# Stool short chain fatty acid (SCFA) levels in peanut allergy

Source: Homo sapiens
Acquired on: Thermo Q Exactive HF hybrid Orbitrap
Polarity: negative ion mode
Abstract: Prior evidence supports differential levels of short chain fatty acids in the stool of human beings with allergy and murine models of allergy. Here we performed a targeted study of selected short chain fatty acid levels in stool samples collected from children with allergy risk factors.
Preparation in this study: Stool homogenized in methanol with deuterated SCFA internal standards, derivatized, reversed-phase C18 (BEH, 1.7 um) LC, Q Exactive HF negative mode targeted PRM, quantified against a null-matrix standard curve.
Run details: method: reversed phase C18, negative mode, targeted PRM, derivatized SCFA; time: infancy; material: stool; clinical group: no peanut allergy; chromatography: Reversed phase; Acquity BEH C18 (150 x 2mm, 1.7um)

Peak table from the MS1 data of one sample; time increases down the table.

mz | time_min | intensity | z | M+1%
329.234 | 10.52 | 6.9e3 | - | -
174.914 | 10.52 | 6.3e3 | - | -
211.019 | 10.53 | 6.9e3 | - | -
364.878 | 10.53 | 5.8e3 | - | -
367.060 | 10.53 | 8.2e3 | - | -
330.900 | 10.53 | 7.5e3 | - | -
192.989 | 10.53 | 8.7e3 | - | -
365.045 | 10.53 | 7.8e3 | - | -
217.854 | 10.53 | 7.0e3 | - | -
318.875 | 10.53 | 6.9e3 | - | -
495.029 | 10.54 | 7.8e3 | - | -
393.000 | 10.54 | 7.3e3 | - | -
235.990 | 10.54 | 1.3e4 | - | -
322.998 | 10.54 | 8.0e3 | - | -
156.894 | 10.54 | 7.1e3 | - | -
463.003 | 10.55 | 7.3e3 | - | -
191.019 | 10.55 | 7.0e3 | - | -
161.913 | 10.55 | 5.5e3 | - | -
327.009 | 10.55 | 1.1e4 | - | -
248.996 | 10.55 | 6.4e3 | - | -
242.875 | 10.56 | 8.4e3 | - | -
407.015 | 10.56 | 7.8e3 | - | -
220.984 | 10.56 | 1.4e4 | - | -
251.015 | 10.56 | 7.3e3 | - | -
477.018 | 10.56 | 6.4e3 | - | -
242.176 | 10.56 | 6.2e3 | - | -
338.988 | 10.57 | 7.6e3 | - | -
459.048 | 10.57 | 6.5e3 | - | -
315.064 | 10.57 | 5.9e3 | - | -
369.157 | 10.57 | 1.0e4 | - | -
411.011 | 10.57 | 9.3e3 | - | -
174.998 | 10.57 | 8.9e3 | - | -
185.027 | 10.57 | 7.8e3 | - | -
424.011 | 10.57 | 7.3e3 | - | -
333.939 | 10.57 | 7.3e3 | - | -
254.990 | 10.57 | 6.8e3 | - | -
174.915 | 10.57 | 6.7e3 | - | -
219.950 | 10.57 | 6.2e3 | - | -
164.928 | 10.57 | 9.9e3 | - | -
327.192 | 10.57 | 7.9e3 | - | -
203.844 | 10.57 | 7.0e3 | - | -
230.900 | 10.57 | 6.8e3 | - | -
493.014 | 10.57 | 6.0e3 | - | -
285.037 | 10.57 | 5.9e3 | - | -
397.227 | 10.58 | 9.4e3 | - | -
405.001 | 10.58 | 8.0e3 | - | -
447.008 | 10.58 | 7.3e3 | - | -
162.838 | 10.58 | 6.9e3 | - | -
270.089 | 10.58 | 1.3e4 | - | -
151.039 | 10.58 | 7.5e3 | - | -
351.124 | 10.59 | 2.9e4 | 1 | 27
356.980 | 10.59 | 7.2e3 | - | -
377.045 | 10.59 | 7.1e3 | - | -
203.013 | 10.59 | 6.4e3 | - | -
305.119 | 10.59 | 1.2e4 | - | -
322.994 | 10.59 | 8.1e3 | - | -
429.017 | 10.59 | 7.7e3 | - | -
213.104 | 10.59 | 6.4e3 | - | -
235.990 | 10.60 | 1.3e4 | - | -
306.982 | 10.60 | 8.7e3 | - | -
236.999 | 10.60 | 8.0e3 | - | -
337.206 | 10.60 | 7.4e3 | - | -
245.005 | 10.60 | 7.3e3 | - | -
495.319 | 10.60 | 6.5e3 | - | -
258.981 | 10.60 | 9.6e3 | - | -
298.888 | 10.60 | 6.3e3 | - | -
417.038 | 10.60 | 6.1e3 | - | -
228.964 | 10.60 | 5.7e3 | - | -
420.842 | 10.60 | 5.5e3 | - | -
315.058 | 10.61 | 2.4e4 | - | -
426.983 | 10.61 | 7.9e3 | - | -
466.998 | 10.61 | 7.2e3 | - | -
159.938 | 10.61 | 7.0e3 | - | -
297.048 | 10.61 | 2.3e4 | - | -
174.997 | 10.61 | 7.9e3 | - | -
345.038 | 10.61 | 7.8e3 | - | -
335.054 | 10.61 | 7.5e3 | - | -
434.992 | 10.61 | 7.3e3 | - | -
195.005 | 10.62 | 9.0e3 | - | -
344.996 | 10.62 | 8.2e3 | - | -
184.895 | 10.62 | 8.4e3 | - | -
216.993 | 10.63 | 8.2e3 | - | -
239.015 | 10.63 | 7.6e3 | - | -
267.909 | 10.63 | 7.4e3 | - | -
449.044 | 10.63 | 7.3e3 | - | -
457.245 | 10.63 | 6.4e3 | - | -
251.032 | 10.63 | 6.7e3 | - | -
254.892 | 10.63 | 6.6e3 | - | -
298.097 | 10.64 | 2.5e4 | - | -
325.116 | 10.64 | 1.4e4 | - | -
284.104 | 10.64 | 1.4e4 | - | -
308.126 | 10.64 | 1.2e4 | - | -
300.094 | 10.64 | 9.2e3 | - | -
457.032 | 10.64 | 6.1e3 | - | -
342.984 | 10.65 | 8.8e3 | - | -
267.010 | 10.65 | 8.6e3 | - | -
159.981 | 10.65 | 7.8e3 | - | -
323.034 | 10.65 | 6.8e3 | - | -
360.994 | 10.65 | 6.0e3 | - | -
224.999 | 10.65 | 1.0e4 | - | -
235.863 | 10.65 | 9.9e3 | - | -
184.889 | 10.65 | 7.5e3 | - | -
235.020 | 10.65 | 7.1e3 | - | -
219.950 | 10.65 | 6.3e3 | - | -
409.031 | 10.66 | 7.4e3 | - | -
385.014 | 10.66 | 8.9e3 | - | -
156.894 | 10.66 | 6.6e3 | - | -
261.189 | 10.66 | 3.2e4 | - | -
330.900 | 10.66 | 7.1e3 | - | -
166.014 | 10.66 | 6.5e3 | - | -
237.925 | 10.66 | 6.0e3 | - | -
429.017 | 10.67 | 8.4e3 | - | -
458.990 | 10.67 | 7.3e3 | - | -
154.918 | 10.67 | 6.4e3 | - | -
299.012 | 10.67 | 8.9e3 | - | -
393.000 | 10.67 | 7.8e3 | - | -
338.989 | 10.67 | 7.8e3 | - | -
420.842 | 10.67 | 7.0e3 | - | -
187.941 | 10.67 | 6.9e3 | - | -
304.915 | 10.67 | 6.8e3 | - | -
218.854 | 10.67 | 6.1e3 | - | -
242.875 | 10.68 | 8.0e3 | - | -
257.026 | 10.68 | 7.9e3 | - | -
424.012 | 10.68 | 7.1e3 | - | -
459.028 | 10.68 | 6.7e3 | - | -
329.044 | 10.68 | 6.6e3 | - | -
377.045 | 10.68 | 6.4e3 | - | -
229.874 | 10.68 | 6.1e3 | - | -
319.080 | 10.68 | 8.3e3 | - | -
174.998 | 10.69 | 6.9e3 | - | -
461.007 | 10.69 | 9.3e3 | - | -
337.206 | 10.69 | 8.1e3 | - | -
312.993 | 10.69 | 7.0e3 | - | -
152.022 | 10.70 | 1.3e4 | - | -
230.900 | 10.70 | 6.5e3 | - | -
457.032 | 10.70 | 6.3e3 | - | -
477.019 | 10.70 | 5.9e3 | - | -
262.996 | 10.70 | 1.1e4 | - | -
188.887 | 10.70 | 7.5e3 | - | -
449.044 | 10.70 | 7.0e3 | - | -
397.227 | 10.70 | 6.1e3 | - | -
255.151 | 10.70 | 1.7e4 | - | -
302.899 | 10.70 | 7.5e3 | - | -
327.008 | 10.71 | 8.3e3 | - | -
318.875 | 10.71 | 8.2e3 | - | -
254.990 | 10.71 | 6.1e3 | - | -
397.011 | 10.71 | 9.0e3 | - | -
322.997 | 10.71 | 8.7e3 | - | -
229.145 | 10.72 | 1.7e4 | - | -
385.014 | 10.72 | 7.6e3 | - | -
285.001 | 10.72 | 7.2e3 | - | -
365.045 | 10.72 | 7.1e3 | - | -
194.057 | 10.72 | 6.7e3 | - | -
219.950 | 10.72 | 6.4e3 | - | -
153.868 | 10.72 | 9.8e3 | - | -
446.907 | 10.72 | 7.6e3 | - | -
297.037 | 10.72 | 7.3e3 | - | -
187.888 | 10.73 | 6.8e3 | - | -
195.005 | 10.73 | 5.5e3 | - | -
166.926 | 10.73 | 9.3e3 | - | -
429.001 | 10.73 | 8.5e3 | - | -
330.900 | 10.73 | 7.6e3 | - | -
367.060 | 10.73 | 7.2e3 | - | -
191.019 | 10.73 | 6.6e3 | - | -
245.004 | 10.74 | 7.4e3 | - | -
174.997 | 10.74 | 7.1e3 | - | -
162.838 | 10.74 | 6.9e3 | - | -
315.182 | 10.74 | 1.4e4 | - | -
184.895 | 10.74 | 6.7e3 | - | -
286.097 | 10.74 | 8.2e3 | - | -
475.023 | 10.74 | 7.4e3 | - | -
234.158 | 10.75 | 6.6e3 | - | -
364.878 | 10.75 | 6.4e3 | - | -
235.990 | 10.75 | 1.3e4 | - | -
265.890 | 10.75 | 8.2e3 | - | -
150.946 | 10.75 | 7.1e3 | - | -
174.926 | 10.75 | 6.5e3 | - | -
185.118 | 10.76 | 9.3e3 | - | -
203.844 | 10.76 | 8.0e3 | - | -
156.894 | 10.76 | 6.1e3 | - | -
187.018 | 10.76 | 5.9e3 | - | -
306.982 | 10.77 | 1.0e4 | - | -
295.022 | 10.77 | 8.8e3 | - | -
312.992 | 10.77 | 7.9e3 | - | -
365.045 | 10.77 | 7.7e3 | - | -
174.998 | 10.77 | 8.1e3 | - | -
329.023 | 10.77 | 7.4e3 | - | -
187.888 | 10.77 | 7.4e3 | - | -
260.005 | 10.77 | 7.3e3 | - | -
282.981 | 10.77 | 6.9e3 | - | -
267.909 | 10.77 | 6.5e3 | - | -
174.914 | 10.77 | 6.0e3 | - | -
319.019 | 10.78 | 8.3e3 | - | -
329.043 | 10.78 | 7.5e3 | - | -
344.996 | 10.78 | 5.6e3 | - | -
298.888 | 10.78 | 7.3e3 | - | -
236.979 | 10.78 | 6.4e3 | - | -
217.854 | 10.78 | 5.9e3 | - | -
396.892 | 10.78 | 9.1e3 | - | -
230.909 | 10.78 | 8.3e3 | - | -
230.900 | 10.78 | 7.1e3 | - | -
394.976 | 10.79 | 1.0e4 | - | -
262.993 | 10.79 | 7.9e3 | - | -
166.050 | 10.79 | 7.8e3 | - | -
377.273 | 10.79 | 6.8e3 | - | -
230.988 | 10.79 | 5.7e3 | - | -
219.845 | 10.80 | 7.6e3 | - | -
247.020 | 10.80 | 7.6e3 | - | -
299.017 | 10.80 | 7.4e3 | - | -
213.104 | 10.80 | 6.6e3 | - | -
369.121 | 10.80 | 1.5e4 | - | -
354.984 | 10.80 | 8.3e3 | - | -
334.994 | 10.80 | 8.0e3 | - | -
424.012 | 10.80 | 6.3e3 | - | -
483.334 | 10.81 | 2.0e4 | - | -
323.115 | 10.81 | 8.8e3 | - | -
317.003 | 10.81 | 8.1e3 | - | -
420.842 | 10.81 | 6.7e3 | - | -
227.011 | 10.81 | 7.5e3 | - | -
331.039 | 10.82 | 8.1e3 | - | -
152.996 | 10.82 | 7.5e3 | - | -
327.008 | 10.82 | 6.8e3 | - | -
230.900 | 10.82 | 6.1e3 | - | -
225.015 | 10.82 | 1.1e4 | - | -
398.990 | 10.82 | 8.1e3 | - | -
248.996 | 10.82 | 7.4e3 | - | -
151.039 | 10.82 | 7.0e3 | - | -
184.895 | 10.82 | 5.6e3 | - | -
282.950 | 10.83 | 8.4e3 | - | -
343.080 | 10.83 | 8.1e3 | - | -
286.976 | 10.83 | 6.8e3 | - | -
203.844 | 10.83 | 6.6e3 | - | -
254.892 | 10.83 | 1.4e4 | - | -
256.890 | 10.83 | 1.0e4 | - | -
477.018 | 10.83 | 7.9e3 | - | -
377.045 | 10.83 | 7.3e3 | - | -
235.991 | 10.84 | 1.2e4 | - | -
164.928 | 10.84 | 1.0e4 | - | -
306.999 | 10.84 | 8.8e3 | - | -
187.133 | 10.84 | 8.3e3 | - | -
425.026 | 10.84 | 7.4e3 | - | -
315.064 | 10.84 | 7.3e3 | - | -
449.044 | 10.84 | 6.5e3 | - | -
262.852 | 10.84 | 7.7e3 | - | -
299.012 | 10.84 | 7.4e3 | - | -
434.992 | 10.84 | 8.0e3 | - | -
193.926 | 10.84 | 7.5e3 | - | -
330.900 | 10.84 | 6.9e3 | - | -
298.002 | 10.84 | 6.5e3 | - | -
161.913 | 10.84 | 6.0e3 | - | -
351.124 | 10.85 | 1.2e4 | - | -
319.021 | 10.85 | 8.0e3 | - | -
254.990 | 10.85 | 8.0e3 | - | -
216.993 | 10.85 | 7.2e3 | - | -
224.999 | 10.85 | 1.1e4 | - | -
221.903 | 10.85 | 9.4e3 | - | -
329.023 | 10.86 | 7.5e3 | - | -
409.031 | 10.86 | 6.8e3 | - | -
217.854 | 10.86 | 6.7e3 | - | -
324.140 | 10.86 | 2.4e4 | - | -
278.134 | 10.86 | 1.8e4 | - | -
196.947 | 10.86 | 8.3e3 | - | -
265.890 | 10.86 | 8.0e3 | - | -
364.878 | 10.86 | 7.2e3 | - | -
319.023 | 10.87 | 8.5e3 | - | -
345.039 | 10.87 | 5.7e3 | - | -
475.023 | 10.87 | 7.4e3 | - | -
247.020 | 10.87 | 6.8e3 | - | -
191.019 | 10.87 | 6.6e3 | - | -
191.107 | 10.88 | 8.7e3 | - | -
187.018 | 10.88 | 6.3e3 | - | -
160.841 | 10.88 | 6.1e3 | - | -
447.135 | 10.88 | 2.0e4 | - | -
459.028 | 10.88 | 7.0e3 | - | -
285.001 | 10.88 | 6.7e3 | - | -
297.037 | 10.88 | 6.7e3 | - | -
365.141 | 10.89 | 8.4e3 | - | -
262.851 | 10.89 | 6.8e3 | - | -
321.121 | 10.89 | 1.8e4 | - | -
275.115 | 10.89 | 1.6e4 | - | -
236.999 | 10.89 | 8.1e3 | - | -
212.997 | 10.89 | 7.8e3 | - | -
197.003 | 10.89 | 6.9e3 | - | -
150.946 | 10.89 | 6.4e3 | - | -
425.026 | 10.90 | 1.0e4 | - | -
379.020 | 10.90 | 8.6e3 | - | -
265.142 | 10.90 | 8.2e3 | - | -
315.064 | 10.90 | 6.9e3 | - | -
463.039 | 10.90 | 6.5e3 | - | -
212.998 | 10.90 | 7.0e3 | - | -
306.999 | 10.90 | 6.8e3 | - | -
335.054 | 10.90 | 6.7e3 | - | -
333.939 | 10.91 | 6.7e3 | - | -
311.834 | 10.91 | 6.3e3 | - | -
229.874 | 10.91 | 5.7e3 | - | -
235.020 | 10.91 | 6.3e3 | - | -
338.988 | 10.92 | 9.9e3 | - | -
329.023 | 10.92 | 6.8e3 | - | -
314.989 | 10.92 | 1.8e4 | - | -
475.023 | 10.92 | 7.8e3 | - | -
265.890 | 10.92 | 6.7e3 | - | -
429.001 | 10.92 | 6.6e3 | - | -
361.050 | 10.92 | 6.5e3 | - | -
187.888 | 10.92 | 5.9e3 | - | -
235.990 | 10.93 | 1.2e4 | - | -
322.995 | 10.93 | 8.3e3 | - | -
230.909 | 10.93 | 6.2e3 | - | -
301.028 | 10.93 | 7.4e3 | - | -
267.909 | 10.93 | 7.3e3 | - | -
209.919 | 10.93 | 6.0e3 | - | -
361.064 | 10.93 | 1.8e4 | - | -
159.981 | 10.93 | 8.0e3 | - | -
289.008 | 10.93 | 7.8e3 | - | -
285.001 | 10.93 | 7.3e3 | - | -
216.993 | 10.93 | 6.9e3 | - | -
261.001 | 10.93 | 6.8e3 | - | -
297.047 | 10.94 | 1.2e4 | - | -
315.058 | 10.94 | 8.6e3 | - | -
334.994 | 10.94 | 8.4e3 | - | -
429.017 | 10.94 | 7.9e3 | - | -
425.006 | 10.94 | 6.7e3 | - | -
160.841 | 10.94 | 6.0e3 | - | -
174.914 | 10.94 | 5.5e3 | - | -
388.986 | 10.94 | 8.6e3 | - | -
257.026 | 10.94 | 7.3e3 | - | -
330.900 | 10.94 | 6.5e3 | - | -
359.034 | 10.94 | 6.4e3 | - | -
164.928 | 10.95 | 8.7e3 | - | -
368.979 | 10.95 | 8.5e3 | - | -
381.036 | 10.95 | 6.2e3 | - | -
344.998 | 10.96 | 7.9e3 | - | -
354.984 | 10.96 | 7.4e3 | - | -
434.991 | 10.96 | 7.1e3 | - | -
459.028 | 10.96 | 6.4e3 | - | -
369.096 | 10.96 | 3.0e4 | - | -
235.991 | 10.96 | 1.3e4 | - | -
405.072 | 10.96 | 7.6e3 | - | -
273.919 | 10.96 | 6.4e3 | - | -
237.015 | 10.96 | 6.1e3 | - | -
409.031 | 10.97 | 7.4e3 | - | -
432.091 | 10.97 | 9.9e3 | - | -
